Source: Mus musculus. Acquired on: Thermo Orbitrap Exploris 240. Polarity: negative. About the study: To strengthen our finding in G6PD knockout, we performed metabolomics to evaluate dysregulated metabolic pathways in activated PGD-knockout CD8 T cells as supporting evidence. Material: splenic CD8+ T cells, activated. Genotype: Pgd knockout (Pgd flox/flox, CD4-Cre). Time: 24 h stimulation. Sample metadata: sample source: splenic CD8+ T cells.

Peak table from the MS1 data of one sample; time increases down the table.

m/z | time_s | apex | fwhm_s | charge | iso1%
74.332 | 948 | 7.8e4 | 9 | - | -
809.966 | 948 | 7.3e4 | 6 | - | -
802.954 | 949 | 7.6e5 | 32 | - | -
305.035 | 949 | 7.3e5 | 26 | - | -
587.476 | 949 | 6.5e5 | 25 | - | -
739.501 | 949 | 6.4e5 | 18 | 1 | 16
860.996 | 949 | 5.7e5 | 24 | - | -
768.021 | 949 | 5.3e5 | 17 | 2 | 64
792.484 | 949 | 4.9e5 | 18 | - | -
223.014 | 949 | 4.4e5 | 22 | - | -
833.485 | 949 | 4.0e5 | 14 | - | -
676.993 | 949 | 3.9e5 | 17 | - | -
914.987 | 949 | 3.8e5 | 15 | 2 | 67
469.011 | 949 | 3.6e5 | 12 | - | -
305.008 | 949 | 2.7e5 | 25 | - | -
76.256 | 949 | 2.5e5 | 16 | - | -
927.469 | 949 | 2.1e5 | 16 | 2 | 175
331.000 | 949 | 2.1e5 | 35 | - | -
100.010 | 949 | 1.9e5 | 26 | - | -
82.112 | 949 | 1.8e5 | 21 | - | -
904.986 | 949 | 1.8e5 | 26 | - | -
943.000 | 949 | 1.7e5 | 17 | - | -
674.980 | 949 | 1.5e5 | 23 | - | -
203.087 | 949 | 1.4e5 | 32 | - | -
592.977 | 949 | 1.3e5 | 22 | - | -
664.971 | 949 | 1.3e5 | 19 | - | -
810.025 | 949 | 1.2e5 | 10 | - | -
838.545 | 949 | 1.0e5 | 11 | - | -
918.954 | 949 | 9.8e4 | 9 | - | -
727.964 | 949 | 9.4e4 | 6 | - | -
673.992 | 949 | 8.5e4 | 5 | - | -
422.992 | 949 | 6.7e4 | 5 | - | -
137.760 | 949 | 6.5e4 | 16 | - | -
657.498 | 950 | 7.3e5 | 21 | - | -
575.495 | 950 | 4.6e5 | 22 | - | -
897.947 | 950 | 2.9e5 | 21 | 2 | 58
623.969 | 950 | 2.4e5 | 16 | - | -
82.004 | 950 | 2.2e5 | 9 | - | -
823.960 | 950 | 1.9e5 | 23 | - | -
799.046 | 950 | 1.5e5 | 15 | - | -
